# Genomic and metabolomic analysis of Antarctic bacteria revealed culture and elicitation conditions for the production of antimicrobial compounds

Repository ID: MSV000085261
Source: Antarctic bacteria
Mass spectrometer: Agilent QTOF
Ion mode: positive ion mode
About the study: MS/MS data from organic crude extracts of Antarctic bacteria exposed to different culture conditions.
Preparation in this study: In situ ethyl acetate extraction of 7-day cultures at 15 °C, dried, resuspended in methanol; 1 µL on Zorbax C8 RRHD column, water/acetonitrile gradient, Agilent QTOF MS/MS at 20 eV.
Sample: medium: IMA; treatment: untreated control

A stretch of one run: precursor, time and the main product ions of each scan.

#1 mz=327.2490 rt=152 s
m/z	intensidad
62.9958	227
81.0527	326
90.0757	323
106.1061	157
246.1308	172
268.3280	208
296.3059	196
310.3274	999
311.3292	221

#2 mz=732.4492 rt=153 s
m/z	intensidad
92.9429	5
355.1985	6
619.3550	17
619.3781	14
620.3831	7
732.4540	999

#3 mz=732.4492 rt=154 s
m/z	intensidad
71.0830	76
176.1270	40
444.3012	54
506.2997	25
538.5145	21
601.3618	23
619.3579	15
664.4601	21
718.2729	29
732.4509	999

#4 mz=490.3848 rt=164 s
m/z	intensidad
140.0711	506
142.0318	166
164.0656	119
373.3152	112
391.3160	473
392.3167	419
444.3860	180
472.3677	107
473.3732	91
490.3874	999

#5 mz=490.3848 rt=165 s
m/z	intensidad
107.1451	35
142.0306	177
143.0285	89
353.3181	13
371.2757	33
408.3094	19
486.3550	10
488.0949	15
490.3832	999

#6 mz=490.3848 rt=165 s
m/z	intensidad
142.0297	185
143.0293	48
163.1417	41
277.1374	13
371.2505	47
372.2580	20
373.2594	14
448.4023	20
472.3663	24
490.3872	999

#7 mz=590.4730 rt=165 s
m/z	intensidad
334.1311	8
468.3238	10
491.4179	6
492.4060	9
529.1440	11
572.4611	20
590.4789	999

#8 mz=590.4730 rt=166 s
m/z	intensidad
105.9230	447
242.0858	999
357.9621	216
463.0268	367
490.2588	384
505.0941	356

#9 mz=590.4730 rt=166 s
m/z	intensidad
64.9768	89
199.1303	181
296.1070	112
322.2939	62
337.0966	71
376.1506	123
465.2842	98
471.2979	91
491.4004	75
590.4736	999

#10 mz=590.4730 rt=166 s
m/z	intensidad
96.0750	265
131.0926	223
249.0806	307
256.0147	178
267.0983	291
297.9724	171
473.3977	280
491.4077	204
572.4619	241
590.4702	999

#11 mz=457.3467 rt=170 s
m/z	intensidad
65.0379	9
89.0609	9
93.0714	11
133.0984	17
262.8616	14
294.1584	9
296.3361	15
383.3063	9
439.2439	18
457.3501	999

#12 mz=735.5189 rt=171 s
m/z	intensidad
345.0802	24
731.2304	10
732.2593	10
735.5229	999

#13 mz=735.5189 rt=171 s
m/z	intensidad
226.9485	30
324.3209	31
363.2071	11
384.9668	15
432.3011	20
455.2455	13
466.1555	17
553.3396	15
567.3690	13
735.5220	999

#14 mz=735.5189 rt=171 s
m/z	intensidad
90.9757	42
177.1663	44
198.9743	130
277.2121	47
295.2232	62
401.2014	59
475.2477	35
663.3303	36
677.4370	52
735.5202	999

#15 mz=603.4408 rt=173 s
m/z	intensidad
377.3322	12
518.3723	15
558.5112	22
603.4461	999

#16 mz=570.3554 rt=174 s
m/z	intensidad
66.0288	14
375.2349	5
427.3039	6
451.3198	7
473.3971	6
528.4658	5
570.3608	999

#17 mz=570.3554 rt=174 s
m/z	intensidad
109.0491	19
133.0554	15
142.0292	60
182.0260	15
254.1267	14
327.1886	27
451.3122	23
453.3381	29
470.2532	15
570.3599	999

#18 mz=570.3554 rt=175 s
m/z	intensidad
81.0668	19
147.1131	16
192.0447	22
232.1906	7
391.1923	6
433.2590	8
452.3273	37
526.3411	17
570.3586	999

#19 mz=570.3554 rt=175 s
m/z	intensidad
99.0908	24
109.0277	16
164.0118	29
194.0877	23
204.0531	11
250.1180	11
451.3073	16
451.3503	15
453.3092	31
570.3612	999

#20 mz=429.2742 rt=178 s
m/z	intensidad
158.9635	14
249.0590	36
387.0256	9
415.0316	53
415.0656	47
416.0424	33
429.2774	999

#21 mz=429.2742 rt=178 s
m/z	intensidad
74.0476	53
193.0940	38
231.0822	28
237.1138	58
278.1164	54
294.1483	77
312.2919	59
389.3328	45
427.7013	59
429.2776	999

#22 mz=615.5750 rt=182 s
m/z	intensidad
285.3075	9
427.6623	7
524.0322	7
612.2607	9
612.8839	5
613.9130	8
615.5773	999

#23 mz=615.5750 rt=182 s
m/z	intensidad
137.0678	34
144.0439	62
164.9985	43
195.1055	54
299.1787	40
313.2021	36
322.9826	43
332.1707	52
573.3871	39
615.5748	999

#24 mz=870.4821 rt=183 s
m/z	intensidad
219.1703	9
424.2308	9
471.9245	12
524.2318	16
666.4579	7
809.5170	7
814.4160	9
842.5812	8
860.9915	6
870.4873	999

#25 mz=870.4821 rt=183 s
m/z	intensidad
219.1761	23
579.2423	21
634.3013	21
653.3222	35
796.4135	33
814.2370	28
814.4256	31
815.4188	32
837.4810	21
870.4845	999

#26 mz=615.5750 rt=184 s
m/z	intensidad
395.8710	22
516.0776	7
579.6821	8
612.4522	10
613.8072	7
615.5795	999

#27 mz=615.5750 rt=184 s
m/z	intensidad
87.0454	40
99.1147	42
242.2840	21
326.1975	13
357.2093	31
377.2108	9
557.2879	11
599.4195	13
612.9043	10
615.5778	999

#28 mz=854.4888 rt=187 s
m/z	intensidad
161.1288	11
363.0891	29
477.8344	12
580.2452	22
581.2509	16
626.2799	13
703.7598	11
798.4238	41
851.7784	8
854.4921	999

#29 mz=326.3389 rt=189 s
m/z	intensidad
57.0689	315
326.3432	999

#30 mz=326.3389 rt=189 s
m/z	intensidad
102.0939	411
270.2776	166
284.1919	132
286.3174	243
296.2869	237
310.3027	18
326.3362	999
